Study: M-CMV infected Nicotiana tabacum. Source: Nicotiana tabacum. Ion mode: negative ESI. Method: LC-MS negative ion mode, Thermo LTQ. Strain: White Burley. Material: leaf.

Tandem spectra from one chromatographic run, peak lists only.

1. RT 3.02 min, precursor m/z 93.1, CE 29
m/z (Th): 59.9,61.9,92.7
norm. int.: 21,12,10000

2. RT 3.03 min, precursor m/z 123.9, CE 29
m/z (Th): 61.7,79.6,104.9,123.9
norm. int.: 10000,7612,1030,2600

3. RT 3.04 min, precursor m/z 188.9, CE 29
m/z (Th): 144.7
norm. int.: 10000

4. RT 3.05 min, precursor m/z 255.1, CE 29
m/z (Th): 211.1,212.1,224.7,237.3,240.0,240.9,255.2
norm. int.: 1057,4050,533,1375,10000,1868,7856

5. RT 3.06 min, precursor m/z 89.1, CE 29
m/z (Th): 87.9,88.8
norm. int.: 1233,10000

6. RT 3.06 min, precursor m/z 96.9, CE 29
m/z (Th): 52.7,96.7
norm. int.: 290,10000

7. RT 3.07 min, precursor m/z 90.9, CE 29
m/z (Th): 70.9,89.1,90.7
norm. int.: 14,82,10000

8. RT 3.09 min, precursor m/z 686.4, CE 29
m/z (Th): 654.3,655.4
norm. int.: 10000,2610

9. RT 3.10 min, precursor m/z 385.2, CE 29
m/z (Th): 152.9,158.8,160.8,178.9,205.2,223.0
norm. int.: 7925,482,3809,432,8496,10000

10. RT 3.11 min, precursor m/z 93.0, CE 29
m/z (Th): 91.8,92.7
norm. int.: 515,10000

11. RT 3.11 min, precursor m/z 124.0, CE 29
m/z (Th): 59.7,61.8,79.7,91.8,104.0,104.9,123.8
norm. int.: 510,10000,7705,571,846,1273,2727

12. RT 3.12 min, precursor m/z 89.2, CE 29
m/z (Th): 75.9
norm. int.: 10000

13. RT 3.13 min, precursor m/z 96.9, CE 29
m/z (Th): 52.7,96.7
norm. int.: 305,10000

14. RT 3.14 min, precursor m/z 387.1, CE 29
m/z (Th): 112.9,118.8,142.9,159.0,160.8,179.0,207.0,225.0
norm. int.: 410,402,1083,592,10000,4771,5156,4143

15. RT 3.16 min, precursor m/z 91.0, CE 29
m/z (Th): 60.9,90.8
norm. int.: 12,10000

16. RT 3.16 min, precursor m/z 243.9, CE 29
m/z (Th): 225.9,227.0
norm. int.: 895,10000

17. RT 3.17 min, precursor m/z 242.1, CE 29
m/z (Th): 224.9,226.0
norm. int.: 10000,710

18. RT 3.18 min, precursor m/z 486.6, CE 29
m/z (Th): 225.0,241.9,243.0,244.0
norm. int.: 415,10000,1312,6445

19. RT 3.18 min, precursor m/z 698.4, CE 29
m/z (Th): 666.4,667.3
norm. int.: 10000,3259

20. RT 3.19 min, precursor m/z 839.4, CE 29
m/z (Th): 682.2,747.5,779.5,780.4,789.3,807.4,808.4,821.3,822.5
norm. int.: 503,1666,8442,1523,858,10000,1947,2749,587

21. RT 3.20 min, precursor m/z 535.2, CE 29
m/z (Th): 503.2,504.2,517.2
norm. int.: 10000,1287,752

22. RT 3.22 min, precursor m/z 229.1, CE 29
m/z (Th): 129.9,185.1,186.0
norm. int.: 6113,10000,1140

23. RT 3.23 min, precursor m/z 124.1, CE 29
m/z (Th): 61.7,79.2,79.9,103.9,104.8,123.8
norm. int.: 10000,3096,3755,798,1611,3430

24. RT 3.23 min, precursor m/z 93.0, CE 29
m/z (Th): 61.9,92.8
norm. int.: 18,10000

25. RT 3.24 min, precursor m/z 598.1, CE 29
m/z (Th): 535.3,536.3
norm. int.: 10000,721

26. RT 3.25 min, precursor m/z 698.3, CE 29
m/z (Th): 666.3,667.4
norm. int.: 10000,2271

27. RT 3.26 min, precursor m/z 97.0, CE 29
m/z (Th): 52.7,96.7
norm. int.: 370,10000

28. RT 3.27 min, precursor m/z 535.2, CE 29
m/z (Th): 373.2,503.2,504.2,517.1
norm. int.: 8062,10000,973,593

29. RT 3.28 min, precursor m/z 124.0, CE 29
m/z (Th): 61.7,79.6,92.1,92.9,103.9,104.9,105.9,123.8
norm. int.: 10000,8740,611,432,703,1523,421,3098

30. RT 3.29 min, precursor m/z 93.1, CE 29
m/z (Th): 72.9,73.9,92.8
norm. int.: 35,39,10000
